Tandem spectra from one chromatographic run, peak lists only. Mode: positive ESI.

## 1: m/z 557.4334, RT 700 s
172.119/8
265.169/8
277.206/8
351.169/8
421.259/8
460.764/7
481.337/9
519.275/7
555.388/49
557.438/100

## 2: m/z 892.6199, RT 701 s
549.249/17
550.257/25
578.240/17
591.260/19
592.269/15
609.270/44
610.271/50
611.275/35
888.568/100
889.575/85

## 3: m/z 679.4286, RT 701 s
207.099/8
221.084/8
235.096/10
251.092/8
279.085/14
297.090/8
618.399/9
677.424/79
677.495/100
679.436/16

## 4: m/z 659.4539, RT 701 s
223.145/15
251.137/9
269.147/13
333.141/10
353.205/10
381.270/14
547.341/10
577.457/11
599.443/21
659.461/100

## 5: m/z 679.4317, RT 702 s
207.098/10
233.077/11
261.070/10
279.088/11
505.278/10
617.402/8
618.402/9
677.422/86
677.495/100
679.437/21

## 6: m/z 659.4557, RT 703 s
223.140/14
269.148/10
353.210/11
357.250/9
417.268/10
443.322/14
444.325/11
599.432/13
600.443/10
659.460/100

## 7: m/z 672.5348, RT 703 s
219.062/45
233.081/57
237.079/51
279.083/100
392.272/41
409.216/47
529.360/44
669.434/42
670.565/46
672.541/71

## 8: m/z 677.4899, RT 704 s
215.068/4
233.084/4
239.093/7
251.094/8
279.087/5
297.096/5
617.396/5
674.453/11
675.472/8
677.499/100

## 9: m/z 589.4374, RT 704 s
142.061/5
211.054/3
325.202/4
367.144/4
479.259/7
570.485/3
586.429/4
587.408/10
587.500/5
589.443/100

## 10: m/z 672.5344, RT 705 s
149.103/86
249.105/68
289.139/73
297.089/73
473.294/73
529.371/76
561.340/73
563.340/91
617.393/65
669.530/100

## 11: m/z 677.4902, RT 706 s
193.086/8
215.066/4
221.082/4
237.075/4
239.091/7
279.086/8
280.091/7
674.456/10
675.468/7
677.498/100

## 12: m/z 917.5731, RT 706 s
504.258/40
559.228/36
577.288/65
591.260/32
621.267/44
636.286/30
637.300/49
639.282/54
915.605/100
915.708/37

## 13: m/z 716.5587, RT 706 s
134.088/42
146.116/39
409.312/29
549.337/74
573.391/35
700.531/62
713.474/41
713.579/30
714.484/62
716.567/100

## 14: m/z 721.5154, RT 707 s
185.117/3
458.990/3
469.295/3
635.905/3
663.500/5
717.564/3
718.480/3
718.576/5
719.488/8
721.521/100

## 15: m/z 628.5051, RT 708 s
133.086/37
142.056/35
144.093/38
264.267/34
324.247/29
349.199/43
359.213/35
485.347/47
626.551/37
628.514/100

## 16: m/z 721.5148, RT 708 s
135.096/2
161.077/2
166.085/2
199.099/2
202.070/2
309.230/2
596.382/2
719.475/7
719.546/2
721.522/100

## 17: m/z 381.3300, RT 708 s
378.571/4
381.333/100

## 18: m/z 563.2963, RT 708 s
165.090/14
205.104/11
435.259/20
441.329/14
447.214/15
461.239/12
535.303/33
561.406/12
561.488/12
563.302/100

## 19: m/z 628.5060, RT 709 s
121.062/49
291.247/36
322.167/29
349.195/100
485.345/96
486.347/39
507.330/26
625.419/37
626.631/41
628.512/100

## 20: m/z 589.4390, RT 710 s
165.058/3
177.089/3
185.078/3
199.093/3
211.058/4
213.077/8
441.320/5
479.259/9
481.275/3
589.444/100

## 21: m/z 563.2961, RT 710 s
282.282/11
433.251/8
434.244/14
441.322/8
447.224/8
535.272/9
535.303/9
547.512/8
561.394/10
563.301/100

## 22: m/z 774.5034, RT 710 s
260.163/12
277.105/15
295.119/12
306.166/10
310.151/9
334.167/11
602.364/11
715.514/9
772.493/15
774.513/100

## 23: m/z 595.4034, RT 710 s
149.059/4
195.067/4
213.075/12
481.281/8
482.279/3
533.385/4
534.380/3
592.391/16
592.503/3
593.403/100

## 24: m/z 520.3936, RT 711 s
149.098/16
150.099/8
191.109/12
192.109/7
250.144/45
296.151/7
397.294/9
408.273/9
517.362/7
520.396/100

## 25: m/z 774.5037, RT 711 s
277.110/16
288.161/15
295.120/20
334.162/14
335.168/13
712.489/17
714.489/20
715.499/14
772.496/35
774.513/100

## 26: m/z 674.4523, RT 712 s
164.107/10
230.117/10
294.132/15
335.223/36
391.286/14
421.262/16
655.509/13
671.442/16
672.533/35
674.462/100

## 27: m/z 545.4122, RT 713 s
142.057/3
151.004/3
229.770/3
293.135/6
333.168/3
419.279/8
420.278/4
457.352/3
543.385/4
545.418/100

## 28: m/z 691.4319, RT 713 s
205.087/16
223.098/7
233.079/11
251.093/34
252.094/8
519.290/7
631.419/9
688.471/9
689.466/8
691.438/100

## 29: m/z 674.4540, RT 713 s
294.136/45
326.159/22
335.220/33
391.277/32
421.257/33
422.257/21
671.506/23
672.449/29
672.541/39
674.461/100

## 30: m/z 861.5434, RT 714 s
415.175/100
471.235/83
472.241/27
527.301/90
528.304/28
637.300/27
693.365/43
694.367/31
749.427/53
750.431/30

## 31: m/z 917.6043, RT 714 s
415.175/100
416.179/23
471.238/76
472.240/26
527.300/90
528.305/23
693.363/39
749.427/86
750.432/50
805.487/26

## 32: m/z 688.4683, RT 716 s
205.086/57
223.096/18
233.079/34
251.092/100
269.102/20
325.164/14
519.294/24
579.315/17
631.420/28
688.475/50

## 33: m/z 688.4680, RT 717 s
187.076/19
205.086/47
223.097/18
233.080/26
251.092/100
269.101/35
519.291/18
631.421/25
686.461/35
688.476/80

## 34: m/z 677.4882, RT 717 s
208.139/7
293.174/7
294.129/13
351.186/7
421.257/13
422.252/7
502.336/7
674.465/39
675.468/17
677.498/100

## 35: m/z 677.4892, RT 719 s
169.092/9
248.133/10
293.165/9
335.220/10
421.258/12
477.313/11
674.460/55
674.524/14
675.468/28
677.498/100

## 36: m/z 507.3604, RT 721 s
295.204/8
393.224/7
504.422/9
505.194/6
505.345/17
507.366/100

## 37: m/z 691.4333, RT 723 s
205.085/15
233.080/13
251.091/48
252.096/13
269.102/12
519.295/12
628.456/24
688.476/81
689.481/58
691.438/100

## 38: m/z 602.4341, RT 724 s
161.060/27
179.070/28
189.055/17
207.065/55
225.076/100
321.131/11
433.255/37
493.280/21
545.381/38
602.438/20

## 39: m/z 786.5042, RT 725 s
128.104/9
272.163/11
300.160/14
318.169/12
328.148/11
346.167/12
347.171/10
726.500/18
727.513/13
786.511/100

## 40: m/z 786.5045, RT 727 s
254.154/9
300.159/15
318.169/13
328.153/19
346.166/33
347.170/11
364.173/10
726.487/19
727.517/13
786.513/100

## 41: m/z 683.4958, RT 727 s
262.156/39
308.150/46
364.207/36
494.342/43
514.321/31
519.369/36
626.442/44
628.449/75
680.458/30
683.496/100

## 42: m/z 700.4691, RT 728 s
122.096/14
228.142/12
265.102/7
320.149/15
321.160/11
402.325/8
416.211/9
588.343/8
640.455/14
700.476/100

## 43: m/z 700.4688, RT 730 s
246.150/13
274.143/26
302.140/12
320.149/49
321.158/16
528.331/24
588.349/17
640.454/26
641.462/15
700.476/100

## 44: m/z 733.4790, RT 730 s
251.091/10
271.079/13
279.087/10
561.339/20
621.359/9
730.520/26
731.399/9
731.526/16
731.548/13
733.486/100

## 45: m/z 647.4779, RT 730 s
279.084/4
381.317/5
507.316/4
547.483/5
630.630/5
631.608/5
633.588/5
645.339/4
645.488/16
647.486/100

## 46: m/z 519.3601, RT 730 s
100.080/13
194.108/8
251.045/11
357.904/10
409.246/12
516.397/13
517.369/13
517.424/10
517.460/12
519.365/100

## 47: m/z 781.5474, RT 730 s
282.147/50
300.160/57
318.169/42
346.167/100
364.177/59
420.241/41
554.349/32
614.361/57
726.489/80
779.556/29

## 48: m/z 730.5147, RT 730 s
184.076/36
189.089/35
297.098/47
449.212/66
561.341/100
618.414/31
621.356/37
673.461/53
727.455/30
730.524/67

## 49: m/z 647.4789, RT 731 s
255.130/6
264.275/5
265.275/5
297.095/8
644.554/7
645.499/8
647.487/100

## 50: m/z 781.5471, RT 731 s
254.155/20
282.151/21
300.157/35
318.173/17
328.154/24
346.164/100
614.364/22
666.471/16
726.486/69
777.577/18

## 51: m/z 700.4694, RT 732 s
246.148/6
256.134/9
274.144/8
292.156/5
302.139/6
320.149/18
528.328/14
588.350/7
640.454/11
700.477/100

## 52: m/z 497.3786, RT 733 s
107.045/10
109.064/27
125.060/21
153.054/43
154.058/12
181.049/100
182.054/16
199.060/34
255.122/77
495.346/13

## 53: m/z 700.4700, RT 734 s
256.134/10
274.144/11
302.139/13
320.151/25
528.330/19
529.335/7
588.352/12
640.455/23
641.459/8
700.477/100

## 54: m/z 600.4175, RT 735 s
177.083/38
181.049/18
250.154/20
376.166/20
488.299/24
489.289/18
519.369/40
597.304/21
598.506/25
600.425/100

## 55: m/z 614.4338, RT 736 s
116.080/7
122.092/15
241.076/9
335.225/9
372.172/12
390.191/13
502.313/35
503.310/13
611.458/8
614.438/100

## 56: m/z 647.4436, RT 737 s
182.050/2
264.268/2
405.183/3
423.201/9
424.202/3
535.324/22
536.326/6
537.331/4
645.488/3
647.449/100

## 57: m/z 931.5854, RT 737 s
503.244/20
565.247/31
566.245/13
593.276/32
594.277/17
607.255/28
653.298/31
654.295/15
885.550/16
931.595/100

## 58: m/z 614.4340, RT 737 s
334.128/3
356.179/2
390.187/11
391.192/3
502.312/20
503.318/9
558.386/2
566.753/2
611.549/2
614.438/100

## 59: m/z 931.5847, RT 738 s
503.243/13
565.244/31
593.275/25
594.279/16
607.254/16
653.298/23
654.300/10
885.554/11
886.557/9
931.594/100

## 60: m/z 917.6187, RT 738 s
305.104/12
577.282/22
591.261/25
592.265/12
637.303/32
638.304/22
914.595/24
914.664/43
915.602/56
917.630/100

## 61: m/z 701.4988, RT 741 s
320.149/13
376.172/8
459.320/17
460.320/7
487.313/10
488.303/18
588.349/10
589.378/15
699.593/9
701.505/100

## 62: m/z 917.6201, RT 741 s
577.275/23
591.258/31
592.262/19
637.305/31
638.300/17
857.600/24
914.594/27
914.667/19
915.597/50
917.627/100

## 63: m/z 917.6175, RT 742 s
351.105/19
577.277/21
591.259/29
636.286/18
637.303/51
638.304/19
914.597/17
914.666/18
915.603/34
917.630/100

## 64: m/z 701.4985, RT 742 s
228.143/11
274.140/11
302.136/10
320.151/18
335.189/10
459.316/12
487.324/10
589.386/11
640.450/10
701.506/100

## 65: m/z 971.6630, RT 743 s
172.223/9
351.102/10
461.236/9
517.253/19
617.539/9
644.354/15
692.346/9
969.628/11
969.723/9
971.672/100

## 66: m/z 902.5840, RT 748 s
349.126/23
607.252/18
623.285/32
624.280/17
626.276/21
627.237/18
845.538/18
899.590/31
900.586/44
902.596/100

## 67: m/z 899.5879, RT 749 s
562.243/27
591.260/33
607.261/29
622.276/31
623.285/29
624.293/29
625.270/36
839.580/25
842.569/34
899.597/100

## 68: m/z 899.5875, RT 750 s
349.125/52
406.187/68
561.244/44
607.258/58
622.272/46
623.278/87
624.288/49
625.262/65
897.711/47
899.598/100

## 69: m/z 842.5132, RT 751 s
517.258/43
518.265/29
525.229/11
533.262/22
564.259/12
565.248/15
785.511/14
824.510/14
840.638/12
842.518/100

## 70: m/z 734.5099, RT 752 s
348.180/11
349.194/10
391.276/10
435.264/10
508.222/10
514.261/12
567.322/10
624.390/10
673.469/11
734.512/100

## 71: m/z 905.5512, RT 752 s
303.124/20
331.115/16
349.128/17
607.254/23
625.261/23
842.571/17
901.580/15
902.599/64
903.593/47
905.560/100

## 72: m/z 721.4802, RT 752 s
193.082/11
239.091/12
265.071/15
267.087/34
285.094/13
348.151/13
435.216/15
549.335/15
719.471/86
721.482/100

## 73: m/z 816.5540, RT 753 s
203.101/22
237.111/20
259.093/30
305.101/25
323.112/35
324.110/25
759.503/43
813.552/39
814.555/38
816.562/100

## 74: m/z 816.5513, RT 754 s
259.095/23
283.118/17
305.102/44
323.113/39
753.538/14
759.502/26
760.510/16
813.562/37
814.554/38
816.563/100

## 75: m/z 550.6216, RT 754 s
266.288/8
284.258/17
298.348/12
398.187/7
432.221/7
530.503/9
547.224/7
548.502/32
548.750/7
550.628/100

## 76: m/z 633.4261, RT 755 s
121.103/10
137.138/8
198.153/7
364.389/7
409.184/8
521.301/27
624.999/8
631.444/11
631.480/18
633.430/100

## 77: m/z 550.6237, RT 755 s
107.085/7
119.087/11
131.086/8
157.103/9
223.135/8
234.235/7
547.370/9
547.496/7
548.502/75
550.625/100

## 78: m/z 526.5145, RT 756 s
256.226/8
284.259/60
285.259/11
288.290/6
312.289/100
313.294/20
314.299/5
508.508/12
509.509/8
526.519/65

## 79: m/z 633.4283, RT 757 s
116.114/5
137.040/5
217.194/7
409.179/12
410.189/9
465.239/9
521.309/12
523.328/6
631.444/26
633.433/100

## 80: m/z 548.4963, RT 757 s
284.258/18
298.354/6
313.909/6
342.332/6
351.301/6
449.331/7
545.357/6
545.483/6
546.471/10
548.499/100

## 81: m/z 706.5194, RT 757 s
306.126/15
324.142/22
438.285/12
482.283/26
594.394/21
595.399/13
702.521/12
703.507/23
704.524/13
706.526/100

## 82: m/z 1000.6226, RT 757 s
377.127/12
398.195/10
462.211/10
596.450/12
869.552/17
941.612/16
942.634/13
997.670/18
998.707/21
1000.633/100

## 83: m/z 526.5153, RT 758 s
256.226/14
284.259/44
285.263/12
288.290/5
312.290/100
313.294/28
316.319/4
508.507/15
509.512/6
526.520/79

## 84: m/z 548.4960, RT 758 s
137.104/5
153.094/5
186.014/5
284.260/8
298.343/6
307.104/5
503.660/4
534.522/5
546.471/4
548.503/100

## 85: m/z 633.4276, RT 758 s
409.182/14
467.264/7
521.308/22
522.309/9
523.327/27
524.327/9
630.598/8
631.440/12
631.591/8
633.434/100

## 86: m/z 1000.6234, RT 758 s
346.173/8
359.230/9
374.192/8
444.208/13
462.202/10
518.275/8
940.609/8
997.683/12
998.694/24
1000.632/100

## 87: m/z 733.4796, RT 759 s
207.100/5
235.096/6
279.089/16
509.229/5
621.356/14
673.464/8
674.470/6
730.522/7
731.522/5
733.486/100

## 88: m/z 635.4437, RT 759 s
409.182/6
411.200/5
467.255/4
521.310/8
522.322/3
523.323/13
524.325/10
633.434/36
633.530/8
635.450/100

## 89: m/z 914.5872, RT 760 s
351.105/29
418.183/34
577.280/26
591.256/20
592.263/28
637.302/20
638.303/21
641.294/34
854.567/23
914.596/100

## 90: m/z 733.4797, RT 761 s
235.097/7
279.087/24
280.091/7
297.096/10
561.336/17
621.361/11
673.460/20
730.519/7
731.518/9
733.485/100

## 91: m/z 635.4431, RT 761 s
353.230/9
409.185/9
411.196/5
521.308/13
522.304/4
523.325/12
524.326/6
633.435/49
633.544/11
635.449/100

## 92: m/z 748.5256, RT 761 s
228.085/7
340.212/9
442.286/9
464.252/7
506.340/7
688.511/17
689.522/8
709.378/9
711.391/8
748.531/100

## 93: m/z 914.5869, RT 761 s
351.108/15
418.187/15
578.288/11
591.258/13
637.303/19
638.303/12
854.579/22
855.578/12
912.652/11
914.594/100

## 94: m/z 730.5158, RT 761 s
207.102/42
233.081/26
235.095/29
279.085/100
297.096/39
561.338/50
621.360/25
673.466/85
674.470/27
730.523/77

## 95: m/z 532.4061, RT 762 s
105.000/60
125.134/16
167.182/16
169.198/22
273.186/46
274.193/11
291.199/57
345.207/100
346.216/14
532.412/69

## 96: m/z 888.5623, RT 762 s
531.237/17
549.248/34
550.240/17
592.268/17
608.255/27
609.268/65
610.276/29
885.581/17
887.011/16
888.572/100

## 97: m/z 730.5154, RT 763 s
207.101/32
233.080/32
235.095/25
279.087/100
297.096/40
561.340/47
562.337/25
673.465/67
674.470/34
730.523/88

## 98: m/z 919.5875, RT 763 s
311.121/13
351.110/24
591.259/17
607.293/10
641.295/15
856.594/16
915.598/61
916.607/91
917.627/100
919.601/36

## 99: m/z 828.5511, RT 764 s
118.122/8
291.233/8
334.165/11
335.165/9
346.168/10
477.314/8
768.539/40
770.556/10
826.597/9
828.557/100

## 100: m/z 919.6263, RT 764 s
293.096/14
351.107/22
360.177/10
637.302/10
856.587/14
857.611/18
915.603/50
916.612/100
917.628/93
919.638/52

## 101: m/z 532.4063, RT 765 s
105.000/100
123.014/28
273.188/54
291.200/45
292.203/22
313.296/19
345.210/70
346.209/24
347.203/22
532.410/52

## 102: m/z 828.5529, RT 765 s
284.163/9
334.166/10
374.160/18
658.440/11
718.454/9
768.531/22
769.539/14
770.549/9
826.613/9
828.559/100

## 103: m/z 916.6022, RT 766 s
305.101/9
321.133/11
351.109/16
360.181/14
591.259/11
637.299/9
856.588/12
913.613/10
914.597/35
916.609/100

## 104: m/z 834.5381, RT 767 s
259.096/18
277.106/39
295.119/34
334.165/21
659.441/17
774.519/22
830.575/86
831.585/100
832.586/55
834.544/93

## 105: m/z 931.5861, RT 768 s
503.244/22
521.256/21
565.246/80
566.248/25
593.276/69
594.282/31
607.254/29
653.296/65
654.299/31
931.594/100

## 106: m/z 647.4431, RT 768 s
190.123/4
193.048/5
211.060/9
229.072/6
304.154/6
423.198/5
475.303/4
535.323/20
536.323/4
647.450/100

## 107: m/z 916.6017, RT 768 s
314.175/12
351.112/23
360.184/16
378.190/17
577.280/20
591.262/22
637.303/14
856.594/14
914.594/55
916.611/100

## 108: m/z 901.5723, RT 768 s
531.236/29
538.248/15
549.253/21
559.236/23
560.235/14
605.276/74
606.274/40
607.258/17
623.283/42
901.584/100

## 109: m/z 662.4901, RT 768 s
336.175/16
337.162/17
420.307/19
495.275/13
550.374/38
646.622/11
659.460/13
659.490/8
660.451/9
662.494/100

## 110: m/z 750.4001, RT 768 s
251.089/4
653.324/3
693.349/5
709.380/100
710.381/46
711.379/64
712.383/22
747.508/7
748.432/5
748.533/9

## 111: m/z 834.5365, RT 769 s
249.109/14
277.104/19
288.162/11
295.116/39
306.171/15
771.560/12
830.569/59
831.581/100
832.590/39
834.536/44

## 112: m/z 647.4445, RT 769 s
193.047/2
211.062/3
286.142/2
405.190/2
423.199/5
424.200/2
535.326/21
536.327/5
537.330/2
647.451/100

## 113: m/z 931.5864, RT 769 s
503.245/13
565.243/40
566.248/16
593.276/34
594.281/22
607.252/15
653.298/43
654.297/19
799.552/10
931.595/100

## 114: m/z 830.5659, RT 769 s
277.107/14
295.119/13
334.164/12
352.176/6
374.160/8
768.537/13
770.555/13
771.555/8
828.559/77
830.576/100

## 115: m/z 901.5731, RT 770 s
531.239/28
532.240/20
549.247/23
559.239/35
605.275/99
606.281/30
623.285/54
624.288/21
883.579/17
901.582/100

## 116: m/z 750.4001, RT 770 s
146.118/3
693.347/3
695.345/3
709.380/100
710.383/44
711.381/44
711.483/3
712.381/17
713.386/4
747.507/4

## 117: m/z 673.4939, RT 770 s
264.267/14
327.138/6
391.248/8
445.298/6
656.638/10
657.661/6
670.521/11
671.332/6
671.532/10
673.502/100

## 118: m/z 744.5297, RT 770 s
251.091/14
308.150/11
460.267/14
630.401/17
632.412/28
633.422/19
684.516/12
709.383/71
742.522/73
744.540/100

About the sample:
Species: Cyanobacteria
Acquired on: maXis
Preparation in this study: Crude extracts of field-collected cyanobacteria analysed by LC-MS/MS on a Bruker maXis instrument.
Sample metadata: method: maXis LC-MS/MS; material: field-collected marine cyanobacteria crude extract
Dataset: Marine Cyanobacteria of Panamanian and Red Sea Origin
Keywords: cyanobacteria
